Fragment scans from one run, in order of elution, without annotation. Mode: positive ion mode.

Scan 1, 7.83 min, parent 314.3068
- ++++, over 50%: 314.307
- +++, 15 to 50%: 284.292	296.294
- ++, 4 to 15%: 83.087	91.056	123.119	157.118	170.097	177.022	178.968	184.048	189.086	189.161	192.995	213.127	235.148	248.908	254.281	255.140	256.287	262.909	268.298	277.092	286.306	289.843	292.972	295.237	297.303	305.139	312.256	312.317

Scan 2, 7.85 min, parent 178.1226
- ++++, over 50%: 178.120
- ++, 4 to 15%: 97.065	116.002	119.046	124.089	155.972

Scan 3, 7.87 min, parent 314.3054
- ++++, over 50%: 284.296
- +++, 15 to 50%: 83.083	137.061	170.983	183.139	189.007	191.138	205.122	213.974	237.215	255.069	269.235	269.912	277.244	278.278	280.263	281.083	291.730	312.294

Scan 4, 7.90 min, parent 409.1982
- ++++, over 50%: 409.195
- ++, 4 to 15%: 85.062	97.106	121.050	123.045	137.061	138.064	147.116	151.037	161.135	177.092	179.104	189.128	193.156	197.083	203.145	221.183	258.234	283.240	298.260	305.231	322.189	327.278	347.295	350.313	371.288	384.203	386.268	389.307	391.290	393.102	405.154	407.316
- +, up to 4%: 227.052	255.969	285.220

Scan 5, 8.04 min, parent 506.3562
- ++++, over 50%: 506.363
- +++, 15 to 50%: 337.280
- ++, 4 to 15%: 75.046	83.086	105.071	123.115	124.998	135.118	138.061	150.105	152.019	175.144	181.013	184.070	210.024	221.979	239.013	240.096	308.291	317.155	323.036	329.877	340.336	367.280	409.260	442.158	452.286	452.311	478.104	480.266	482.015	500.885	503.192	503.268	503.353	504.272

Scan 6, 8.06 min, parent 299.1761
- ++++, over 50%: 215.082	243.120
- +++, 15 to 50%: 111.117	159.020	160.985	179.189	183.113	185.132	187.050	199.070	216.122	218.124	240.225	255.167	257.215	276.259	279.135	279.193	279.254	280.271	281.227	282.314	297.263
- ++, 4 to 15%: 299.173

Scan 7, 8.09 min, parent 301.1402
- ++++, over 50%: 301.144
- ++, 4 to 15%: 97.989	109.100	113.056	123.117	137.132	147.111	159.020	167.017	180.077	232.143	245.076	259.168	276.090	280.181	284.174	298.062	299.063	299.185	299.223
- +, up to 4%: 194.033	267.162	282.289	285.296

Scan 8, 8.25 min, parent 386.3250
- ++++, over 50%: 117.055	386.320
- +++, 15 to 50%: 252.273	384.312
- ++, 4 to 15%: 90.053	96.087	97.098	118.056	123.074	146.083	147.082	147.109	156.116	171.074	177.090	188.990	225.038	225.156	241.188	255.139	259.242	279.275	283.083	284.179	305.137	350.313	352.287	369.308	370.326	374.126

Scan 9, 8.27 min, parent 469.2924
- ++++, over 50%: 155.009	469.294
- +++, 15 to 50%: 173.023	229.047	395.252
- ++, 4 to 15%: 97.099	98.982	108.057	111.102	116.994	152.070	156.013	158.060	163.069	174.021	184.074	193.084	194.154	201.121	203.180	225.123	234.157	297.272	371.128	394.241	404.322	415.303	437.336	467.241
- +, up to 4%: 83.082	125.128	181.144	230.048	273.214	451.348	451.692

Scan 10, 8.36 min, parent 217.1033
- ++++, over 50%: 217.104
- ++, 4 to 15%: 133.091	133.920	135.077	145.941	147.112	151.938	173.103	199.131	211.987
- +, up to 4%: 192.971

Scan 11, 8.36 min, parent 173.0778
- ++++, over 50%: 173.078
- ++, 4 to 15%: 125.981	133.928	144.980	149.940	150.977	153.958	155.973	167.969
- +, up to 4%: 130.963

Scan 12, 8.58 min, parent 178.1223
- ++++, over 50%: 178.119
- +++, 15 to 50%: 119.047
- ++, 4 to 15%: 135.927	142.967	155.932	160.055

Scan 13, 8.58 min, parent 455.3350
- ++++, over 50%: 455.333
- ++, 4 to 15%: 115.037	135.118	177.116	191.137	193.087	203.102	219.169	303.676	420.256	439.353	452.368
- +, up to 4%: 85.030	144.103	145.096	155.006	155.080	162.136	183.141	201.139	205.065	212.147	251.275	300.293	303.226	322.200	339.259	346.181	352.721	354.830	363.277	389.289	408.784	419.229	437.281	441.338

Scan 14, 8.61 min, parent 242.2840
- ++++, over 50%: 242.285
- ++, 4 to 15%: 85.101	137.950	155.973	177.953	188.957	210.905	218.987
- +, up to 4%: 151.980

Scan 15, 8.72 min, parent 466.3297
- ++++, over 50%: 466.324
- +++, 15 to 50%: 166.026	294.316	312.327	393.300	413.087	451.366
- ++, 4 to 15%: 98.986	123.042	125.096	155.008	165.082	165.101	191.074	198.050	216.097	241.172	283.033	293.167	295.331	308.233	320.963	355.222	364.870	405.265	407.333	409.322	417.249	425.293	430.225	431.343	437.215	448.316	449.363	464.273	464.362

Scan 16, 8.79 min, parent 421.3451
- ++++, over 50%: 421.341
- +++, 15 to 50%: 147.115	149.135	189.166	201.162	203.140	219.170
- ++, 4 to 15%: 109.101	117.067	133.100	145.102	155.011	157.102	161.135	163.109	167.142	175.149	178.172	180.986	183.036	185.133	201.138	203.178	205.160	213.156	215.181	239.177	269.222	271.207	283.242	292.908	304.250	323.242	337.200	355.274	389.737

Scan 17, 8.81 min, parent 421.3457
- ++++, over 50%: 421.348
- +++, 15 to 50%: 133.100	149.132	177.172	203.180	230.290
- ++, 4 to 15%: 107.081	135.112	137.095	137.119	144.096	178.173	184.044	187.149	189.161	191.175	204.183	205.166	211.144	215.180	230.206	243.203	255.215	269.195	282.278	283.205	296.961	298.199	339.266	369.089	374.334	400.010	403.246	403.350	414.207	419.262

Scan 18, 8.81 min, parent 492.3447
- ++++, over 50%: 492.339
- +++, 15 to 50%: 149.131	155.009	321.340
- ++, 4 to 15%: 81.068	93.068	98.985	104.069	151.144	163.106	204.082	207.121	231.012	285.253	303.092	319.042	320.312	320.330	335.247	338.339	339.364	348.196	355.320	356.735	385.749	389.177	401.176	408.501	418.310	428.117	429.158	450.227	476.311	477.310	489.375	490.779

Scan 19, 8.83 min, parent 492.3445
- ++++, over 50%: 492.343
- +++, 15 to 50%: 155.008	173.020	411.339
- ++, 4 to 15%: 75.044	81.071	123.044	126.022	133.102	138.083	156.077	163.020	170.151	181.080	185.126	203.021	207.147	215.145	219.134	225.226	243.217	252.926	265.149	320.329	324.276	330.249	333.335	377.249	390.321	415.229	418.327	431.148	472.307	474.354	489.262	490.385

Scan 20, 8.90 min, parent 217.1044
- ++++, over 50%: 217.104
- +++, 15 to 50%: 185.087
- ++, 4 to 15%: 82.026	115.005	133.927	135.923	151.977	153.942	159.008	159.947	176.955	186.066	200.857

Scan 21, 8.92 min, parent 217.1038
- ++++, over 50%: 217.103
- +++, 15 to 50%: 198.185
- ++, 4 to 15%: 97.101	116.001	159.008	186.074	199.097	205.121

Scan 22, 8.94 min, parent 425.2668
- ++++, over 50%: 425.262
- +++, 15 to 50%: 137.059	423.368
- ++, 4 to 15%: 85.029	85.067	105.069	107.079	120.090	134.997	137.135	151.071	174.022	181.084	187.152	191.179	193.054	198.126	199.151	202.161	203.119	207.118	226.168	256.172	263.112	265.084	271.188	280.961	282.185	288.166	327.295	363.683	369.292	374.223	407.209	423.128	423.153

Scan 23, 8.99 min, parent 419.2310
- ++++, over 50%: 419.235
- +++, 15 to 50%: 155.011	363.171
- ++, 4 to 15%: 129.019	143.083	145.099	147.115	148.081	157.022	166.959	171.117	185.082	202.121	204.101	247.094	248.134	268.136	290.121	292.118	292.162	297.146	317.121	318.150	320.132	320.160	331.168	335.175	347.175	361.236	364.043	365.802	376.204	388.149	391.227	403.235	417.341

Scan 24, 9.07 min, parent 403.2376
- ++++, over 50%: 403.239
- +++, 15 to 50%: 228.135
- ++, 4 to 15%: 174.090	188.106	202.121	347.174	373.189	387.208	388.213
- +, up to 4%: 148.078	164.110	173.085	175.094	176.106	186.091	187.103	189.111	198.092	200.110	201.113	203.124	213.112	214.117	215.130	216.137	229.136	241.150	266.152	267.152	307.139	319.144	332.156	333.159	345.161	359.172	374.193

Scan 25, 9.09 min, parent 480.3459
- ++++, over 50%: 308.332	480.348
- +++, 15 to 50%: 326.336
- ++, 4 to 15%: 84.077	123.112	125.095	139.888	140.070	147.076	154.995	177.116	183.106	187.148	221.112	227.055	228.043	237.149	259.212	261.038	262.982	271.874	283.170	309.336	337.269	345.752	367.930	387.315	389.248	406.305	412.163	445.341	447.397	453.195	460.306	461.271	478.290

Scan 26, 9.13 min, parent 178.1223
- ++++, over 50%: 178.120
- +++, 15 to 50%: 119.049
- ++, 4 to 15%: 90.947	120.051	135.934	137.962	139.986

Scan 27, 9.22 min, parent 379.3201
- ++++, over 50%: 123.043
- +++, 15 to 50%: 333.243	361.308	379.319
- ++, 4 to 15%: 124.048	151.075	305.235	335.193	377.263
- +, up to 4%: 97.101	109.025	137.061	173.041	196.000	204.175	207.119	221.214	235.166	287.157	301.173	305.139	317.186	318.823	319.268	335.245	336.190	341.174	354.201	362.277	362.308	363.323	364.315	366.970	377.231	377.311

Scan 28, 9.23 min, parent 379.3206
- ++++, over 50%: 123.043
- +++, 15 to 50%: 333.242	379.320
- ++, 4 to 15%: 137.059	305.245	334.244	361.310	377.260
- +, up to 4%: 87.046	97.103	110.091	124.045	163.075	167.019	172.042	174.988	189.045	191.182	221.151	317.175	321.239	335.186	335.247	362.319	377.309

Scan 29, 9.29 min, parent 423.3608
- ++++, over 50%: 423.364
- +++, 15 to 50%: 119.086	135.116	189.164	201.166	229.194
- ++, 4 to 15%: 111.077	133.100	139.114	143.082	149.096	155.013	158.111	159.115	165.126	173.020	179.067	180.142	185.134	187.112	199.147	203.184	215.055	215.183	217.196	238.125	238.168	257.230	269.221	279.160	302.151	338.078	339.289	343.267	366.370	415.258

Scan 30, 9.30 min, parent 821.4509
- ++++, over 50%: 581.242	785.429	786.430	803.444
- +++, 15 to 50%: 297.124	507.200	508.204	521.216	565.201	580.231	582.240	593.236	804.444
- ++, 4 to 15%: 225.098	237.115	238.107	249.102	270.135	279.117	296.114	305.173	447.203	452.017	464.212	467.250	522.220	535.235	568.231	579.226	583.246	599.235	753.464	768.448	786.361	812.750	819.522

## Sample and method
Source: Mus musculus
MS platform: maXis
Data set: CalTech murine model autism study
Keywords: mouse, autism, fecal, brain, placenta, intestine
